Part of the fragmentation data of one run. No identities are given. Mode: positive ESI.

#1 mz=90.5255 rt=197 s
small: m/z 79.019
large: m/z 87.004; 82.996; 77.998

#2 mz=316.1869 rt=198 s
large: m/z 292.844; 235.145; 293.173; 129.099; 147.111; 253.146; 110.072; 209.103; 86.096; 130.084; 233.140; 101.070; 136.066; 155.091; 245.125; 173.055; 249.096; 306.163; 197.124; 246.177; 152.064; 262.067; 81.041; 307.665; 168.018; 169.189; 182.028

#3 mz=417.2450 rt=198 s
small: m/z 415.156; 377.129; 130.049; 333.800; 409.197; 412.885; 255.023; 95.942; 415.258; 101.107; 126.034; 195.086; 332.129; 178.030; 367.448
large: m/z 417.240; 415.216; 129.102; 230.111; 215.133; 155.127; 158.091; 201.123; 298.115; 212.110; 128.064; 197.129; 113.107

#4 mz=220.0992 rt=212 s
small: m/z 196.027; 162.076; 149.131; 86.095; 185.995; 110.068; 157.008; 195.016; 134.066; 194.974; 200.933; 206.108; 176.015; 203.171; 146.027; 148.860; 176.975; 182.050; 170.058; 214.999; 180.959; 112.111
large: m/z 220.099; 148.041; 98.974; 174.059; 177.009; 158.998

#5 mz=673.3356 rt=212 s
small: m/z 420.190; 665.288; 226.153; 471.256; 412.163; 201.124; 186.081; 274.085; 591.679; 148.102; 625.350; 218.083; 280.126; 421.963; 127.084; 420.718; 491.958; 590.980; 299.186; 561.759; 562.653
large: m/z 673.343; 217.119; 470.261; 254.151; 155.079; 218.120; 147.093

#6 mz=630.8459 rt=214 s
large: m/z 630.843; 129.104; 203.103; 628.334; 481.189; 506.255; 439.524; 303.215; 503.938; 622.620; 187.123; 480.749; 387.191; 581.820; 437.115; 286.147; 571.234; 600.776; 443.105; 560.304; 627.651; 201.124; 382.162; 520.224; 97.027; 308.097; 171.112; 298.091

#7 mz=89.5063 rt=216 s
large: m/z 87.004; 77.998; 82.995

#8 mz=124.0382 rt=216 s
small: m/z 113.958
large: m/z 124.038

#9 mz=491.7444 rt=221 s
small: m/z 84.041; 173.091; 423.898; 167.081; 469.799; 212.143; 473.146; 270.146; 199.177; 186.129; 490.225; 395.209; 473.196; 226.116; 255.152
large: m/z 213.122; 488.788; 129.103; 434.213; 214.126; 489.287; 489.251; 310.121; 136.059; 306.162; 489.214; 203.061; 359.155

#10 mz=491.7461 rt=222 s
small: m/z 129.101; 491.746; 488.783; 187.104; 84.079; 167.082; 391.166; 456.550; 116.070; 489.247; 471.186; 209.099; 102.056; 456.174; 489.294; 240.125; 440.531; 314.880; 104.051; 244.136; 136.059; 327.047; 124.047
large: m/z 213.123; 86.095; 214.128; 490.226; 434.208

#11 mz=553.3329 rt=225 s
small: m/z 308.163; 197.127; 129.101; 130.085; 246.181; 211.142; 551.216; 344.239; 551.285; 309.162; 183.116; 183.148; 379.181; 550.797; 84.042; 379.230; 480.704; 526.984; 533.279; 136.064; 169.099; 550.339; 138.094; 316.118
large: m/z 553.334; 343.233; 147.113; 169.133

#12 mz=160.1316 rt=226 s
small: m/z 117.068; 133.990; 134.994; 136.952
large: m/z 160.132; 86.095; 98.972; 116.982; 138.057

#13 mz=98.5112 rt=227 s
large: m/z 87.006; 77.005; 90.973

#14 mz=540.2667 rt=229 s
large: m/z 540.268; 498.495; 507.496; 395.487; 373.210; 129.102; 537.270; 537.732; 538.260; 406.232; 240.129; 510.004; 537.799; 344.145; 538.216; 538.620; 130.051; 276.147; 141.102; 401.117; 326.077; 199.105; 341.081; 392.200; 226.153; 328.114; 480.216; 509.946

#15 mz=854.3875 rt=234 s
small: m/z 436.815; 459.034; 512.177; 809.005; 834.339; 553.316; 807.286; 850.356; 747.948; 310.102; 675.191
large: m/z 854.390; 213.120; 808.009; 511.184; 851.865; 129.102; 203.067; 643.287; 311.179; 642.289; 167.078; 852.406; 624.248; 850.433; 845.402; 606.248; 407.129

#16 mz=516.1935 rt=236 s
small: m/z 513.889; 171.112; 86.099; 513.568; 167.116; 488.200; 129.096; 514.169; 84.043; 255.144; 130.108; 375.115; 148.056; 205.063; 181.136; 217.067; 489.198; 512.788; 513.174; 233.049; 424.237; 391.152; 514.254; 185.089
large: m/z 516.196; 96.079; 513.222; 513.280

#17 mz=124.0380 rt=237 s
small: m/z 115.943; 120.979; 114.038
large: m/z 124.038; 113.962

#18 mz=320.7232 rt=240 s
small: m/z 285.209; 130.086; 84.078; 245.171; 166.085; 172.115; 199.179; 104.052; 226.153; 275.037; 215.023; 158.106; 192.104; 144.121; 227.082; 185.163; 285.751; 303.035; 285.699
large: m/z 244.163; 143.116; 171.112; 320.723; 147.112; 129.101; 213.159; 284.197; 86.096

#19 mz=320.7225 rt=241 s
small: m/z 112.109; 116.064; 147.142; 182.036; 261.137; 318.910; 84.957
large: m/z 244.161; 143.117; 171.112; 185.163; 129.101; 147.112; 172.119; 120.083; 86.097; 84.079; 285.717; 230.099; 226.149; 130.081; 131.072; 209.139; 117.079; 277.081; 166.102; 243.928; 272.110

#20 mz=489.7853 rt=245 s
small: m/z 116.071; 244.164; 84.080; 487.177; 175.120; 181.098; 482.253; 130.048; 207.072; 211.143; 177.089; 226.118; 269.173; 110.069; 148.062
large: m/z 489.784; 213.124; 129.102; 268.166; 381.243; 127.086; 155.079; 226.152; 353.255; 372.224; 275.172; 86.094; 240.168

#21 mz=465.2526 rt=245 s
large: m/z 244.165; 465.252; 187.107; 379.226; 215.100; 86.096; 120.082; 379.730; 155.081; 129.102; 216.098; 357.247; 173.050; 84.078; 84.042; 233.054; 226.123; 303.133; 428.149; 156.079; 127.045; 265.146; 244.133; 332.155; 444.411; 288.067; 145.062; 462.174

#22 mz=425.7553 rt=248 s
large: m/z 425.754; 129.102; 381.253; 215.136; 86.096; 127.085; 155.079; 268.168; 84.044; 150.058; 156.093; 183.148; 120.083; 424.191; 184.109; 313.169; 268.125; 299.095; 397.249; 199.179; 177.033; 184.065; 187.111; 240.162; 328.665; 187.093; 235.868; 244.165

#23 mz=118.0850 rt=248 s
large: m/z 118.084; 98.974

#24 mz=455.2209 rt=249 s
large: m/z 455.218; 129.101; 86.095; 116.070; 452.846; 383.689; 449.942; 447.900; 397.688; 229.086; 240.132; 421.854; 448.437; 449.043; 452.197; 180.114; 155.083; 336.065; 398.675; 437.907; 147.112; 260.150; 336.159; 453.223; 121.084; 228.129; 110.073; 119.052

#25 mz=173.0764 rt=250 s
small: m/z 162.062; 163.974; 149.941; 155.974; 150.967; 155.106
large: m/z 173.076; 76.042; 95.085; 111.080; 158.060; 131.951; 152.055; 131.930; 132.007

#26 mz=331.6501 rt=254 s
small: m/z 138.120; 179.153; 195.046; 312.088; 326.279; 119.969
large: m/z 120.079; 257.136; 268.058; 110.069; 84.084; 103.055; 315.234; 194.112; 249.123; 329.040; 121.083; 208.141; 235.124; 316.122; 254.040; 158.020; 165.034; 166.058; 173.112; 218.008; 329.688; 289.928

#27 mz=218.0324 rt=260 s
large: m/z 158.999; 195.014; 98.973; 127.053; 136.071; 177.006; 199.004; 200.079; 129.073; 84.081; 116.984; 201.046; 203.035; 155.119; 176.980; 131.950

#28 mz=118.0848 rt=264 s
small: m/z 115.051; 78.950
large: m/z 118.085

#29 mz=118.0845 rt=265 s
large: m/z 118.084; 118.064; 117.069

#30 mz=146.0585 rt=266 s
small: m/z 116.998; 94.035; 119.064; 123.000; 131.014; 125.018; 116.980
large: m/z 146.057; 118.065; 122.020; 117.050; 123.963

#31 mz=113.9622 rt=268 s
small: m/z 97.993; 100.007; 90.946
large: m/z 113.962

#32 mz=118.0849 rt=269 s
small: m/z 106.994; 94.944; 98.976
large: m/z 118.085

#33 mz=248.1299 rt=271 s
small: m/z 179.019; 211.757
large: m/z 122.028; 159.076; 124.084; 224.033; 230.799; 130.085; 144.910; 208.942; 212.147; 226.054; 236.128; 76.020; 216.048; 131.013; 195.986; 127.108; 144.024; 169.988; 202.021

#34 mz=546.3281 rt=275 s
small: m/z 492.281; 526.507; 491.295; 155.080; 544.796; 221.124; 510.218; 181.092; 269.172; 187.147
large: m/z 546.325; 538.320; 470.259; 537.321; 120.079; 197.126; 244.163; 249.122; 526.990; 245.168; 299.177; 129.098; 543.281; 544.263; 86.096; 214.153; 537.818; 156.064

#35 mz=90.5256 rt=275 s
small: m/z 88.020
large: m/z 87.004; 77.999; 82.996

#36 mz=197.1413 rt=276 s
small: m/z 157.016; 110.960; 157.969; 158.157; 176.041; 174.962; 81.068; 132.010; 128.068
large: m/z 173.985; 155.975; 105.002; 150.967; 86.992; 132.960; 154.160; 189.130; 186.187; 97.900; 179.106; 114.947; 120.070; 188.044; 182.192; 156.971

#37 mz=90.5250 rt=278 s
small: m/z 79.017
large: m/z 87.004; 83.000; 77.997

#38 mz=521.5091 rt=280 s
large: m/z 498.489; 86.094; 507.494; 201.127; 299.134; 171.143; 214.159; 400.140; 293.122; 493.991; 358.249; 365.181; 518.877; 518.913; 189.086; 279.114; 307.938; 519.293; 433.940; 513.277; 195.035; 310.102; 317.659; 325.178; 437.129; 478.038; 517.553; 101.057

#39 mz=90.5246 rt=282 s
large: m/z 87.003; 77.999; 88.023

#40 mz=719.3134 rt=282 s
large: m/z 120.080; 719.311; 281.112; 644.291; 368.155; 643.790; 652.804; 715.386; 243.138; 579.756; 716.686; 579.267; 212.144; 570.238; 86.096; 215.136; 235.104; 644.839; 712.365; 716.234; 639.697; 697.938; 207.109; 449.900; 201.082; 710.821; 716.382; 129.100

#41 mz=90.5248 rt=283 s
small: m/z 79.012; 87.069
large: m/z 87.003; 77.998; 88.004

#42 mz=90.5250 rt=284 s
small: m/z 88.023
large: m/z 87.005; 79.016

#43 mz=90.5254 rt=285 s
small: m/z 85.003; 79.017; 82.013; 88.004; 82.995
large: m/z 87.003; 77.999

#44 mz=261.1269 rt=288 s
small: m/z 188.047; 209.053; 175.027; 179.048; 173.098; 243.117; 201.999; 218.056; 220.950; 226.937; 176.988; 176.022; 195.022; 242.135; 243.926; 219.095; 238.027; 164.028; 177.008; 217.046; 158.081; 240.016; 142.074
large: m/z 261.128; 158.112; 98.976; 158.999; 92.020

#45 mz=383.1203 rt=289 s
large: m/z 369.006; 377.662; 351.426; 366.177; 238.087; 146.060; 315.139; 353.793; 187.089; 306.143; 206.947; 295.058; 254.120; 318.163; 268.067; 129.103; 168.012; 334.107; 164.025; 171.073; 81.073; 189.086; 206.082; 361.323; 152.069; 168.079; 229.082; 279.079

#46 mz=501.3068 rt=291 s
small: m/z 361.131; 395.705; 117.045; 176.068; 98.064; 174.023; 254.118; 344.151; 162.035
large: m/z 501.307; 386.241; 120.079; 498.253; 86.094; 498.177; 483.291; 150.064; 498.921; 287.202; 308.088; 442.172; 438.268; 498.609; 311.162; 227.121; 235.107; 301.118; 315.160

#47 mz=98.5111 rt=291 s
small: m/z 89.504
large: m/z 98.513; 87.008; 88.507

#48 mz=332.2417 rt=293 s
small: m/z 238.116; 130.047; 243.088; 270.139; 299.139; 234.743; 150.065; 259.121; 290.779; 326.982; 218.098; 188.068; 206.060; 288.102; 163.966; 271.138; 315.044; 166.088; 255.087; 288.721; 110.068; 145.059; 280.259; 159.963
large: m/z 332.241; 85.021; 255.156; 275.072

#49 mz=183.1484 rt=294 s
small: m/z 141.960; 97.968; 111.112; 115.039; 181.025; 141.946; 172.988; 157.014; 142.990; 160.964; 102.092; 166.096; 113.979; 156.969; 151.959; 157.928; 142.959; 101.947
large: m/z 156.137; 183.146; 85.062; 157.144; 159.972

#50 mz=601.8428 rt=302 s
large: m/z 601.838; 372.220; 598.316; 86.095; 600.316; 226.152; 183.145; 492.290; 268.166; 155.080; 351.204; 599.311; 598.358; 240.170; 141.098; 197.125; 211.139; 217.132; 275.173; 501.262; 84.079; 464.184; 481.229; 258.137; 324.228; 420.267; 319.678; 493.289

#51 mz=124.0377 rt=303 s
small: m/z 121.019; 84.960; 80.048; 99.950; 90.949
large: m/z 124.038; 113.962

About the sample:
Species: Mus musculus
Mass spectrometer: maXis
Health: autism spectrum disorder model
Study: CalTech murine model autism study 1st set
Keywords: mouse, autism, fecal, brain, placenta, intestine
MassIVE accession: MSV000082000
